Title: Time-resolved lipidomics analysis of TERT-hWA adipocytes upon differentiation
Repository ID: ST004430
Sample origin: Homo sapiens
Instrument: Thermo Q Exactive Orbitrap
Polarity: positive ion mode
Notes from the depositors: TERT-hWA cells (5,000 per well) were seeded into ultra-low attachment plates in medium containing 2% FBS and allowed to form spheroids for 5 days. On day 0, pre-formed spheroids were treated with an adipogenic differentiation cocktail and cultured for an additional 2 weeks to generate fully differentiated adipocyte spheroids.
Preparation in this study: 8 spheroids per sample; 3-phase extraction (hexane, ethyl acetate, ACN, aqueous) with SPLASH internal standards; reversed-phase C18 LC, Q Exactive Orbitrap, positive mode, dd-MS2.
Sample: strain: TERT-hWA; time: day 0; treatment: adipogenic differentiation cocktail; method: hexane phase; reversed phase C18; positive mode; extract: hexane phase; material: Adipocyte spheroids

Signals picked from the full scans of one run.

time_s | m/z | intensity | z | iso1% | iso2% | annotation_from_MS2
779 | 579.4182 | 3.0e5 | 1 | 35 | - |
782 | 558.4882 | 1.7e6 | 1 | 42 | 8 |
782 | 563.4442 | 1.4e6 | 1 | 39 | 8 |
785 | 369.3518 | 1.1e6 | 1 | 32 | - |
787 | 548.5047 | 2.7e8 | 1 | 39 | 8 | C35H66NO3+
787 | 576.5353 | 2.9e7 | 1 | 40 | 9 |
787 | 569.4334 | 1.6e7 | 1 | 37 | 9 |
787 | 553.4592 | 1.2e7 | 1 | 38 | 8 |
787 | 475.4153 | 9.4e6 | 1 | 32 | 5 |
787 | 531.4783 | 4.4e6 | 1 | 38 | 7 |
787 | 419.3523 | 2.2e6 | 1 | 31 | - | C27H47O3+
787 | 562.5199 | 1.4e6 | 1 | 43 | 8 |
787 | 492.4415 | 9.5e5 | 1 | 37 | - | C31H58NO3+
787 | 590.5522 | 4.1e5 | 1 | 37 | - |
787 | 476.3297 | 3.3e5 | - | - | - |
787 | 535.4745 | 3.1e5 | 1 | 46 | - |
787 | 647.4104 | 2.9e5 | - | - | - |
787 | 1078.9760 | 2.8e5 | - | - | - |
790 | 703.4724 | 9.7e5 | 1 | 54 | 15 |
790 | 407.2947 | 7.9e5 | 1 | 30 | - |
790 | 804.5921 | 4.6e5 | 1 | 63 | - |
795 | 758.2222 | 7.9e6 | 1 | 71 | 57 |
801 | 599.4648 | 2.5e5 | - | - | - |
803 | 734.4787 | 6.2e5 | 1 | 54 | - |
806 | 762.5101 | 3.9e5 | 1 | 56 | - |
809 | 565.5676 | 7.0e6 | 1 | 40 | 8 | C36H73N2O2+
809 | 587.5493 | 3.8e6 | 1 | 40 | 8 |
809 | 666.6882 | 4.2e5 | 1 | 49 | - |
809 | 643.5280 | 4.2e5 | 1 | 41 | - |
809 | 638.5727 | 3.4e5 | 1 | 43 | - | C39H76NO5+
812 | 610.6254 | 1.9e6 | 1 | 43 | 10 |
812 | 603.5230 | 3.0e5 | 1 | 39 | - |
814 | 667.5281 | 2.8e5 | 1 | 43 | - |
817 | 617.5124 | 3.7e5 | 1 | 44 | - |
820 | 529.4627 | 7.6e5 | 1 | 44 | - |
831 | 698.2561 | 7.2e6 | 1 | 69 | 50 |
847 | 538.3817 | 2.9e5 | - | - | - |
863 | 832.2413 | 3.9e6 | 1 | 81 | 67 |
865 | 647.4595 | 2.6e7 | 1 | 46 | 11 |
865 | 429.2409 | 8.4e5 | 1 | 25 | 5 |
